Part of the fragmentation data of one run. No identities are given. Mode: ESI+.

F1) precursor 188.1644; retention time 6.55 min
peak_mz: 109.101 127.112 170.154 171.138 188.165
Abundance: 25 63 30 100 41

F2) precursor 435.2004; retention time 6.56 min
peak_mz: 81.070 95.086 109.065 109.101 123.081 133.101 147.081 225.128 297.147 327.160 329.175 353.175 371.185 375.218 389.195 399.179 417.192 435.204
Abundance: 10 13 10 12 10 10 9 9 10 9 9 18 14 20 11 12 26 100

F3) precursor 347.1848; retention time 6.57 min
peak_mz: 107.086 109.101 121.101 159.117 171.117 173.131 229.122 241.122 269.226 270.170 273.148 283.133 283.169 301.179 311.163 329.138 329.174 347.184
Abundance: 8 7 8 15 7 7 7 7 8 9 7 9 15 12 10 10 22 100

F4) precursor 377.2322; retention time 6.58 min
peak_mz: 85.065 171.116 173.133 197.133 201.127 211.148 213.127 215.143 229.159 239.143 239.180 257.154 257.190 281.190 299.200 359.152 359.223 377.234
Abundance: 59 20 20 75 22 26 34 50 22 30 36 38 100 34 67 23 51 70

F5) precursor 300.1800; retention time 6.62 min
peak_mz: 95.086 97.065 107.086 113.060 113.096 123.080 125.096 155.107 181.086 181.122 205.123 207.102 223.133 225.112 247.133 254.198 265.143 283.154
Abundance: 8 11 11 9 23 7 7 100 21 7 8 8 34 22 10 16 38 88

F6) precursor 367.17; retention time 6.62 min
peak_mz: 107.085 119.086 121.101 177.091 187.112 229.123 243.138 257.153 275.164 285.148 303.158 321.170 331.154 331.190 349.163 349.201 350.167 367.172
Abundance: 27 23 25 24 29 26 29 39 24 36 57 32 57 26 50 28 28 100

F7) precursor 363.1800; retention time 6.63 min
peak_mz: 107.086 119.086 157.101 171.117 199.112 211.148 239.143 253.159 257.153 271.169 285.148 299.164 303.159 317.174 327.159 345.132 345.169 363.179
Abundance: 8 11 9 8 8 8 8 9 8 10 11 19 8 20 15 12 28 100

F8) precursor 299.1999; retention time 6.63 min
peak_mz: 95.085 105.070 119.086 123.081 157.101 171.117 175.112 183.117 197.132 211.112 211.148 223.113 239.180 241.159 253.195 266.167 281.190 299.200
Abundance: 6 6 6 31 5 7 7 9 46 41 11 10 5 8 100 8 44 51

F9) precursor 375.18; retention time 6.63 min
peak_mz: 95.086 109.065 119.086 123.080 157.101 159.117 269.118 269.153 283.133 297.148 311.164 329.175 331.152 339.159 357.131 357.169 357.207 375.179
Abundance: 6 5 9 5 6 6 5 8 5 6 9 7 5 7 9 20 8 100

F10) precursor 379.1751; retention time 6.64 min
peak_mz: 121.101 133.101 145.101 147.117 157.101 161.096 255.139 269.154 287.164 297.148 301.143 315.159 333.170 343.155 343.191 361.165 361.203 379.173
Abundance: 11 13 12 14 13 11 14 16 14 17 12 27 15 24 11 36 12 100

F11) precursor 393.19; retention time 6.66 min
peak_mz: 119.086 145.101 159.117 269.154 283.132 283.169 287.164 301.144 311.163 315.159 329.139 329.174 347.187 357.170 375.141 375.178 375.225 393.189
Abundance: 8 7 7 9 7 8 7 7 7 10 7 12 8 14 9 18 9 100

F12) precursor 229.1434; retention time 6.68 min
peak_mz: 81.070 83.086 91.054 95.086 103.039 109.101 111.081 119.086 137.096 155.107 173.117 229.144
Abundance: 7 5 4 7 4 100 4 9 6 15 32 47

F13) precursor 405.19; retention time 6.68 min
peak_mz: 133.101 157.101 175.113 203.106 281.153 295.167 299.164 323.165 341.174 343.191 345.169 359.147 359.185 369.170 373.163 387.180 387.222 405.189
Abundance: 6 6 5 6 6 6 7 8 12 6 7 7 8 8 7 22 5 100

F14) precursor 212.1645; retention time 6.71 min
peak_mz: 81.070 83.086 88.953 93.070 95.086 97.065 107.086 109.101 111.081 114.091 121.101 149.133 159.117 166.159 167.143 184.169 194.154 212.164
Abundance: 20 28 18 21 13 8 16 8 12 7 13 51 9 86 16 12 10 100

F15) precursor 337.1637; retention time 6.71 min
peak_mz: 119.086 123.080 133.101 145.101 157.101 159.117 171.117 185.133 213.128 231.138 245.153 273.148 291.159 301.143 301.180 319.153 319.189 337.163
Abundance: 15 13 14 14 15 16 14 18 14 14 20 31 21 21 16 37 18 100

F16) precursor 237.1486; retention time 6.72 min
peak_mz: 93.070 107.086 109.065 121.065 131.086 133.101 135.081 137.060 159.117 163.076 163.112 173.133 177.091 177.127 181.086 191.144 219.138 237.149
Abundance: 5 4 6 4 4 4 5 4 22 8 5 4 4 8 13 5 10 100

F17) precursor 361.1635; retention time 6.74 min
peak_mz: 107.086 133.101 159.117 171.117 209.132 251.143 255.138 269.154 283.169 297.148 301.180 315.158 315.196 317.173 325.143 343.153 343.191 361.163
Abundance: 4 4 4 4 4 5 5 5 4 11 4 12 5 5 8 15 10 100

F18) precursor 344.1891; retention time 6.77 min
peak_mz: 83.049 88.022 109.101 112.112 135.117 157.104 166.160 167.089 169.105 198.131 200.146 212.165 216.142 244.137 262.147 309.170 326.179 344.188
Abundance: 61 5 4 10 4 6 6 12 4 77 9 10 100 14 78 4 5 7

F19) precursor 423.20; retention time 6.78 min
peak_mz: 95.085 107.086 133.101 171.117 199.112 229.122 281.153 327.159 341.175 345.168 359.149 359.187 363.180 369.207 377.196 387.182 405.191 423.197
Abundance: 19 21 22 9 14 19 14 17 21 16 17 26 12 14 13 27 40 100

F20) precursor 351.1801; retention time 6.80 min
peak_mz: 95.086 107.086 109.101 119.086 133.101 135.080 157.101 159.117 171.117 217.123 245.154 259.168 287.164 305.174 315.158 333.169 333.206 351.179
Abundance: 16 16 16 16 16 16 16 16 22 17 16 17 44 21 31 56 21 100

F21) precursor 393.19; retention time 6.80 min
peak_mz: 79.054 93.070 95.086 105.070 107.086 119.086 131.086 133.101 157.101 269.153 283.168 311.163 329.137 329.175 347.186 357.170 375.180 393.190
Abundance: 16 15 12 12 13 14 17 12 13 14 15 19 14 21 13 22 33 100

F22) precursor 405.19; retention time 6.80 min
peak_mz: 81.070 83.049 95.086 107.086 109.101 119.086 183.117 197.132 295.169 323.165 327.159 341.175 343.189 359.186 369.170 387.180 387.220 405.189
Abundance: 7 7 7 7 6 7 7 6 6 8 7 11 6 13 12 23 7 100

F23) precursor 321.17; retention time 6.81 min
peak_mz: 107.086 131.086 133.101 135.080 145.101 159.117 171.117 173.132 175.112 243.138 257.153 261.148 263.128 275.164 285.148 303.122 303.158 321.168
Abundance: 5 5 6 4 5 6 7 5 5 8 8 5 6 11 7 6 17 100

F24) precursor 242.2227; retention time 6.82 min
peak_mz: 140.118 141.139 154.134 210.197 242.223
Abundance: 16 2 13 3 100

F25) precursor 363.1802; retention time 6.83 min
peak_mz: 95.086 107.086 119.085 157.101 197.132 205.123 211.149 243.138 257.152 271.169 285.149 299.164 303.159 317.175 327.159 345.169 345.206 363.179
Abundance: 9 8 7 8 8 7 8 8 10 11 18 21 16 18 21 53 7 100

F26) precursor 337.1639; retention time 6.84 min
peak_mz: 107.086 121.101 133.101 145.101 171.117 173.096 213.127 217.123 231.138 245.154 259.133 273.148 291.159 301.143 301.179 319.153 319.191 337.162
Abundance: 19 17 22 20 16 16 21 16 20 22 20 40 23 29 23 50 26 100

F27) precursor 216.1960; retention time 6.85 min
peak_mz: 81.070 83.086 93.070 95.086 97.065 97.101 107.086 109.101 111.081 121.101 123.117 125.096 135.117 139.112 163.148 181.159 198.185 216.196
Abundance: 29 44 13 20 16 34 32 10 19 24 9 16 10 9 100 55 24 10

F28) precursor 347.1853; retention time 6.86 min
peak_mz: 95.085 107.085 111.044 157.101 159.117 171.116 183.117 185.133 201.128 213.127 255.174 269.153 283.169 301.179 311.164 329.138 329.174 347.184
Abundance: 7 9 11 9 8 9 11 8 9 8 14 8 16 19 18 12 26 100

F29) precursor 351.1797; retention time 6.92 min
peak_mz: 107.086 109.065 121.065 121.101 145.101 159.117 171.117 217.123 259.169 269.153 273.148 287.164 305.173 315.159 315.195 333.169 333.205 351.178
Abundance: 20 19 20 20 24 19 20 21 24 20 21 42 26 28 25 54 23 100

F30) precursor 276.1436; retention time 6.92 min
peak_mz: 87.044 155.070 173.081 241.107 259.117 276.144
Abundance: 21 100 20 10 47 12

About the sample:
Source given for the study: environmental samples
Acquired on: Q Exactive
Material: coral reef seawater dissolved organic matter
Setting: coral reef
Extract: PPL solid phase extraction
Study: Coral Reef DOM - HRAMP
Tags: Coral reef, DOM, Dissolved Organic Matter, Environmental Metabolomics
